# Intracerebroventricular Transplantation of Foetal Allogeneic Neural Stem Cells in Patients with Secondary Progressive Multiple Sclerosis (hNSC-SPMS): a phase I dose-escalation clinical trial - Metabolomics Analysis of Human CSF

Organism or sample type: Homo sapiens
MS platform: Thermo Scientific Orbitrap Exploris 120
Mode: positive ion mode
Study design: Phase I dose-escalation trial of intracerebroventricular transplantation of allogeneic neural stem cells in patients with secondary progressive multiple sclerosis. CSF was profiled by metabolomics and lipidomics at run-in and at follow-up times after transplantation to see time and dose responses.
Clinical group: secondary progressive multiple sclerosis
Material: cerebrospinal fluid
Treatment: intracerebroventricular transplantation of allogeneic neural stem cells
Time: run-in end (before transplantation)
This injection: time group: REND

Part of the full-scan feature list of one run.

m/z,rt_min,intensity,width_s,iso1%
98.0162,1.61,7.4e4,7,-
165.0910,1.61,5.8e4,11,-
254.2196,1.61,5.4e4,26,-
149.9528,1.63,3.7e5,54,-
276.8967,1.63,9.7e4,33,-
702.2141,1.63,6.5e4,60,-
166.0860,1.63,5.0e4,2,-
78.5003,1.63,4.7e4,7,-
355.2844,1.63,6.0e4,62,-
146.0529,1.63,5.9e4,56,-
97.9690,1.63,5.7e4,38,-
155.9907,1.63,5.6e4,3,-
333.0474,1.63,5.1e4,7,-
87.5058,1.64,6.0e4,2,-
185.0807,1.64,7.1e4,12,-
169.1223,1.64,5.1e4,16,-
200.9722,1.65,2.4e5,52,-
173.0807,1.65,7.2e4,9,-
90.5071,1.66,3.2e5,7,-
125.0711,1.66,6.3e4,18,-
113.5281,1.66,5.7e4,15,-
183.1379,1.66,5.7e4,12,-
101.0118,1.66,6.6e4,19,-
166.0860,1.66,4.9e4,2,-
215.1642,1.66,4.8e4,14,-
441.1886,1.67,8.9e4,19,-
256.2352,1.67,7.0e4,60,-
157.0858,1.67,6.6e4,2,-
87.5056,1.68,5.0e4,4,-
171.1015,1.69,4.5e4,2,-
215.0162,1.70,1.3e5,5,-
99.0443,1.70,1.2e5,56,-
234.1319,1.70,5.9e4,9,-
237.2213,1.70,1.2e5,73,-
102.0552,1.71,2.3e5,66,-
227.2006,1.71,5.3e4,49,-
112.5195,1.71,5.2e4,9,-
83.0375,1.71,4.9e4,4,-
194.1176,1.71,1.4e5,1,-
156.0421,1.71,7.4e4,15,-
103.0392,1.72,2.0e5,54,-
217.1046,1.73,6.3e5,2,9
195.1227,1.73,3.5e5,2,-
90.5071,1.73,3.0e5,4,-
247.1665,1.73,1.7e5,1,-
240.1806,1.73,1.4e5,2,-
119.0295,1.73,1.1e5,5,-
173.0808,1.73,7.1e4,4,-
141.0547,1.73,4.8e4,29,-
252.0727,1.74,1.6e5,1,-
220.1180,1.74,9.2e4,2,-
144.1020,1.74,9.0e4,2,-
166.0839,1.74,6.9e4,2,-
243.1955,1.74,6.4e4,12,-
204.9668,1.74,5.5e4,10,-
177.9797,1.74,4.8e4,8,-
186.9562,1.75,4.6e5,41,-
183.1015,1.75,6.5e4,25,-
87.5058,1.75,4.9e4,2,-
115.0173,1.75,4.9e4,15,-
219.1068,1.75,4.0e5,1,-
199.9879,1.75,2.1e5,41,-
232.1544,1.75,2.0e5,2,-
159.0258,1.75,1.5e5,1,-
166.0861,1.75,1.0e5,2,-
98.0160,1.75,7.9e4,4,-
241.1799,1.75,4.5e4,11,-
221.0345,1.76,1.4e5,1,-
149.9559,1.76,1.2e5,7,-
157.0859,1.76,9.2e4,6,-
111.5302,1.76,5.8e4,2,-
139.0754,1.76,4.7e4,56,-
91.5048,1.76,1.5e5,65,-
155.1179,1.76,1.4e5,1,-
200.9957,1.76,8.2e4,9,-
631.1924,1.76,6.0e4,4,-
101.0117,1.76,4.8e4,3,-
149.9975,1.76,4.5e4,2,-
298.0968,1.77,6.0e5,1,-
105.9537,1.77,5.8e5,4,-
68.9935,1.77,4.2e5,2,-
145.9793,1.77,3.0e5,4,-
247.1289,1.77,2.4e5,1,-
157.0835,1.77,2.2e5,2,-
304.8916,1.77,8.0e4,24,-
119.5231,1.77,7.8e4,4,-
189.9797,1.77,7.2e4,5,-
112.5196,1.77,6.2e4,3,-
305.2475,1.77,4.7e4,2,-
138.0550,1.77,4.7e4,35,-
215.1278,1.77,4.5e4,52,-
90.5070,1.77,3.2e5,3,-
258.2177,1.77,1.7e5,1,-
284.2068,1.77,1.7e5,1,-
136.1121,1.77,1.2e5,2,-
201.9909,1.77,1.2e5,39,-
292.3757,1.77,1.0e5,5,-
166.0863,1.77,8.3e4,3,-
158.1539,1.77,7.1e4,46,-
126.0915,1.77,7.1e4,2,-
169.0972,1.77,6.2e4,2,-
183.1128,1.77,5.2e4,2,-
239.1489,1.78,7.0e5,1,-
261.1309,1.78,6.6e5,1,-
192.0995,1.78,4.2e5,1,-
127.0755,1.78,7.6e4,27,-
89.0109,1.78,6.8e4,3,-
255.1955,1.78,5.2e4,31,-
255.3755,1.78,5.2e4,3,-
112.0395,1.78,4.6e4,54,-
194.1151,1.78,4.4e5,1,-
261.1446,1.78,3.3e5,1,-
137.0962,1.78,2.9e5,1,-
155.1067,1.78,2.7e5,1,-
173.1303,1.78,2.5e5,1,-
152.1070,1.78,2.3e5,1,-
146.0600,1.78,1.1e5,2,-
101.0599,1.78,8.9e4,41,-
112.5193,1.78,8.9e4,2,-
629.1957,1.78,8.6e4,62,-
158.0812,1.78,8.3e4,60,-
129.0547,1.78,7.5e4,4,-
181.9882,1.78,6.5e4,16,-
131.5336,1.78,6.0e4,2,-
271.2268,1.79,7.4e5,84,21
506.9625,1.79,6.4e5,1,-
508.9606,1.79,6.3e5,1,-
299.2581,1.79,3.7e5,84,23
182.0690,1.79,2.5e5,1,-
280.9968,1.79,2.2e5,1,-
524.9345,1.79,1.9e5,1,-
522.9365,1.79,1.6e5,1,-
330.1629,1.79,1.5e5,81,-
510.9591,1.79,1.4e5,1,-
115.0755,1.79,1.3e5,3,-
155.9907,1.79,1.1e5,2,-
305.8995,1.79,9.7e4,4,-
143.0703,1.79,9.0e4,4,-
213.1233,1.79,8.8e4,1,-
109.1014,1.79,8.1e4,3,-
266.8835,1.79,7.9e4,3,-
156.1019,1.79,7.7e4,4,-
151.0754,1.79,7.2e4,10,-
83.0377,1.79,6.9e4,3,-
171.1128,1.79,6.6e4,2,-
180.1018,1.79,6.2e4,2,-
165.9829,1.79,6.2e4,4,-
285.2060,1.79,5.7e4,4,-
160.0055,1.79,5.6e4,8,-
125.0598,1.79,5.3e4,11,-
119.5174,1.79,5.3e4,7,-
157.1223,1.79,4.9e4,11,-
383.2042,1.79,4.7e4,2,-
131.9618,1.79,4.5e4,3,-
169.1335,1.79,2.5e5,1,-
124.0394,1.79,1.5e5,64,-
283.1904,1.79,8.5e4,11,-
112.9670,1.79,7.7e4,23,-
229.1367,1.79,6.9e4,2,-
209.1648,1.79,6.6e4,2,-
120.0890,1.79,6.2e4,2,-
159.9647,1.79,5.4e4,2,-
253.2162,1.80,2.2e5,84,-
158.0964,1.80,2.0e5,1,-
158.1176,1.80,1.2e5,2,-
76.0393,1.80,9.2e4,8,-
251.2006,1.80,9.1e4,6,-
668.1774,1.80,9.1e4,4,-
83.0605,1.80,8.5e4,4,-
155.0703,1.80,8.4e4,36,-
318.8867,1.80,7.8e4,5,-
117.9597,1.80,7.7e4,8,-
187.0965,1.80,7.5e4,2,-
365.1936,1.80,6.4e4,14,-
113.0296,1.80,6.3e4,4,-
158.9861,1.80,6.1e4,4,-
88.0758,1.80,5.4e4,42,-
183.0992,1.80,5.1e5,1,-
344.2279,1.80,1.6e5,1,-
167.1067,1.80,6.7e4,4,-
153.0910,1.80,5.3e4,11,-
269.1261,1.80,5.7e5,1,-
246.1700,1.80,5.0e5,1,-
143.1067,1.80,1.9e5,2,-
150.1277,1.80,1.3e5,3,-
225.1096,1.80,1.2e5,2,-
303.8837,1.80,1.0e5,5,-
231.1202,1.81,4.0e5,1,-
139.0867,1.81,1.9e5,1,-
255.1565,1.81,1.2e5,2,-
955.1927,1.81,7.7e5,1,-
891.7136,1.81,6.0e5,1,-
786.8077,1.81,5.0e5,1,-
890.4473,1.81,4.7e5,1,-
890.5138,1.81,4.6e5,1,-
955.4782,1.81,4.2e5,1,-
834.9818,1.81,3.7e5,1,-
834.8577,1.81,3.4e5,2,-
742.2650,1.81,3.2e5,1,-
955.1210,1.82,6.0e5,1,-
